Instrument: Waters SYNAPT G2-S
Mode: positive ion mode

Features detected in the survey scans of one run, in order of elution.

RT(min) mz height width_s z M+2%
10.99 309.147 2.9e2 3 - -
10.99 116.099 2.7e2 2 - -
10.99 358.173 2.7e2 7 - -
10.99 493.361 2.5e2 2 - -
10.99 476.174 2.3e2 9 - -
11.00 388.345 3.9e2 8 - -
11.00 441.302 3.0e2 7 - -
11.01 381.133 5.5e2 2 - -
11.01 381.263 4.9e2 3 - -
11.01 397.242 3.2e2 4 - -
11.01 219.052 3.0e2 3 - -
11.01 379.216 2.6e2 6 - -
11.01 143.973 2.6e2 4 - -
11.01 302.075 2.4e2 2 - -
11.01 287.091 2.3e2 6 - -
11.01 413.269 4.1e2 4 - -
11.01 329.243 3.9e2 2 - -
11.01 264.080 3.5e2 2 - -
11.01 413.217 3.5e2 3 - -
11.01 121.021 2.4e2 4 - -
11.02 182.955 2.4e2 16 - -
11.04 379.222 4.3e2 5 - -
11.04 330.337 3.4e2 3 - -
11.04 167.012 2.3e2 7 - -
11.04 321.130 4.2e2 4 - -
11.04 77.030 3.6e2 4 - -
11.04 233.070 3.5e2 6 - -
11.04 339.176 2.9e2 4 - -
11.04 489.218 2.5e2 9 - -
11.04 350.255 3.9e2 5 - -
11.04 126.094 2.5e2 8 - -
11.04 173.074 2.5e2 4 - -
11.04 213.884 2.5e2 8 - -
11.04 187.141 2.4e2 4 - -
11.05 365.197 6.0e2 5 1 -
11.05 559.285 4.0e2 7 - -
11.05 151.090 3.2e2 6 - -
11.05 584.487 2.7e2 11 - -
11.06 365.191 5.6e2 2 1 -
11.06 381.170 3.9e2 4 - -
11.06 339.159 3.1e2 6 - -
11.06 207.169 2.9e2 4 - -
11.06 254.141 2.8e2 2 - -
11.06 271.165 2.6e2 12 - -
11.06 181.152 2.4e2 8 - -
11.06 629.233 2.4e2 2 - -
11.07 341.192 3.7e2 2 - -
11.07 645.204 3.2e2 5 - -
11.07 244.224 4.6e2 2 - -
11.07 436.348 4.2e2 3 - -
11.07 189.158 3.5e2 4 - -
11.07 323.160 3.0e2 12 - -
11.07 358.174 2.8e2 4 - -
11.07 284.294 2.6e2 2 - -
11.07 309.183 2.5e2 3 - -
11.07 223.164 2.5e2 3 - -
11.07 399.157 2.5e2 3 - -
11.07 175.142 2.5e2 3 - -
11.07 241.174 2.4e2 3 - -
11.08 395.211 4.8e2 1 - -
11.08 365.206 4.3e2 2 - -
11.08 403.307 2.6e2 1 - -
11.08 302.078 2.5e2 2 - -
11.08 145.094 2.3e2 6 - -
11.08 165.984 4.7e2 2 - -
11.08 183.107 3.3e2 8 - -
11.08 131.077 2.9e2 2 - -
11.08 581.264 5.1e2 3 - -
11.08 325.196 4.3e2 3 - -
11.08 200.140 3.9e2 1 - -
11.08 241.881 3.6e2 3 - -
11.08 475.356 3.6e2 3 - -
11.08 99.505 3.2e2 6 - -
11.08 200.195 2.5e2 5 - -
11.08 266.205 2.5e2 5 - -
11.08 398.171 2.4e2 9 - -
11.08 393.303 2.4e2 4 - -
11.08 245.877 2.4e2 7 - -
11.09 629.230 3.2e2 1 - -
11.09 291.190 2.7e2 6 - -
11.09 244.221 4.2e2 2 - -
11.10 337.236 5.9e2 4 - -
11.10 353.082 5.1e2 2 - -
11.10 264.078 4.9e2 4 - -
11.10 182.183 3.6e2 2 - -
11.10 279.191 2.4e2 12 - -
11.11 333.335 4.8e2 4 - -
11.11 281.169 4.2e2 3 - -
11.12 387.274 5.1e2 5 - -
11.12 250.173 3.8e2 10 - -
11.12 293.106 3.5e2 1 - -
11.12 451.198 2.9e2 4 - -
11.12 163.141 2.9e2 8 - -
11.12 219.051 2.5e2 4 - -
11.12 523.180 2.5e2 4 - -
11.13 285.094 4.9e2 2 - -
11.13 413.141 3.9e2 4 - -
11.13 174.143 2.3e2 3 - -
11.13 228.263 4.7e2 2 - -
11.13 341.195 3.9e2 4 - -
